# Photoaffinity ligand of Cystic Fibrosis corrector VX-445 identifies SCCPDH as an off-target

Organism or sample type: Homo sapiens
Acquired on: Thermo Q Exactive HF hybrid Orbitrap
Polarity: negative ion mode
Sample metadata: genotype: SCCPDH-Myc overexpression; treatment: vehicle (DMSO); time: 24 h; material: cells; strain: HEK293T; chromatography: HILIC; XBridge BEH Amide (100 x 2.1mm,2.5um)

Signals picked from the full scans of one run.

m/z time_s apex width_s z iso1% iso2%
481.012 259 3.2e4 3 - - -
417.000 259 2.3e4 2 - - -
139.019 260 1.2e5 10 - - -
162.834 260 4.3e4 3 - - -
303.050 260 3.0e4 5 - - -
418.996 260 2.4e4 3 - - -
213.871 260 2.4e4 4 - - -
413.025 260 2.6e4 3 - - -
136.862 260 7.5e4 2 - - -
297.869 260 4.5e4 4 - - -
199.035 260 3.8e4 4 - - -
449.006 260 3.0e4 4 - - -
201.040 260 2.9e4 6 - - -
306.041 260 7.3e4 4 - - -
195.816 260 5.8e4 8 - - -
177.912 260 4.5e4 8 - - -
351.102 261 7.8e4 6 1 19 -
197.813 261 6.4e4 9 - - -
199.810 261 3.1e4 3 - - -
167.835 261 2.4e4 3 - - -
191.019 261 2.4e4 13 - - -
169.833 261 3.4e4 5 - - -
139.870 261 2.6e4 11 - - -
232.931 261 2.5e4 6 - - -
122.886 261 2.4e4 4 - - -
561.019 261 2.4e4 1 - - -
159.844 261 1.6e5 4 - - -
160.837 261 5.8e4 4 - - -
162.834 261 5.4e4 4 - - -
195.805 261 4.5e4 5 - - -
261.813 262 1.3e5 13 - - -
299.866 262 4.0e4 4 - - -
223.839 262 3.3e4 3 - - -
317.006 262 5.6e4 14 - - -
134.942 262 5.3e4 11 - - -
229.134 262 4.7e4 7 - - -
256.822 262 1.6e5 13 - - -
226.048 262 4.5e4 4 - - -
197.803 262 4.1e4 1 - - -
345.001 262 2.9e4 2 - - -
